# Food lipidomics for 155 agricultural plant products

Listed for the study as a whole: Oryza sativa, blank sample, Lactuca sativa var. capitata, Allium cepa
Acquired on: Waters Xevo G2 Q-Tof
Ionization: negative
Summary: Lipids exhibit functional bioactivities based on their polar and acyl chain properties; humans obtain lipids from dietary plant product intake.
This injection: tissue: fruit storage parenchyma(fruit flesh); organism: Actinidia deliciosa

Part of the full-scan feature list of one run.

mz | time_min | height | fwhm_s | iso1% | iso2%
320.717 | 14.32 | 3.3e2 | 2 | - | -
322.719 | 14.32 | 3.0e2 | 3 | - | -
120.054 | 14.32 | 1.0e2 | 2 | - | -
130.037 | 14.33 | 1.1e2 | 3 | - | -
219.845 | 14.33 | 4.1e2 | 3 | - | -
136.052 | 14.34 | 1.3e2 | 3 | - | -
134.035 | 14.35 | 3.3e2 | 2 | - | -
192.028 | 14.35 | 2.2e2 | 5 | - | -
176.901 | 14.35 | 1.3e2 | 1 | - | -
199.942 | 14.35 | 2.8e2 | 3 | - | -
124.051 | 14.36 | 2.8e2 | 2 | - | -
324.715 | 14.36 | 2.3e2 | 6 | - | -
106.042 | 14.36 | 1.4e2 | 4 | - | -
100.933 | 14.36 | 3.2e2 | 4 | - | -
107.023 | 14.36 | 1.6e2 | 4 | - | -
279.911 | 14.37 | 3.9e2 | 1 | - | -
155.952 | 14.37 | 4.8e2 | 4 | - | -
173.010 | 14.37 | 3.5e2 | 3 | - | -
221.842 | 14.38 | 2.4e2 | 4 | - | -
144.882 | 14.38 | 1.8e2 | 6 | - | -
178.975 | 14.38 | 1.2e2 | 2 | - | -
182.839 | 14.39 | 2.0e2 | 4 | - | -
322.716 | 14.40 | 3.8e2 | 3 | - | -
320.719 | 14.40 | 4.8e2 | 4 | - | -
116.024 | 14.40 | 2.8e2 | 3 | - | -
132.867 | 14.40 | 2.2e2 | 4 | - | -
174.955 | 14.41 | 2.2e2 | 2 | - | -
100.934 | 14.43 | 3.2e2 | 2 | - | -
155.947 | 14.44 | 3.8e2 | 3 | - | -
106.043 | 14.44 | 2.1e2 | 2 | - | -
178.980 | 14.44 | 1.5e2 | 3 | - | -
121.041 | 14.46 | 1.9e2 | 2 | - | -
276.739 | 14.46 | 1.3e2 | 2 | - | -
134.866 | 14.48 | 2.8e2 | 2 | - | -
141.018 | 14.48 | 1.6e2 | 4 | - | -
279.904 | 14.48 | 1.6e2 | 3 | - | -
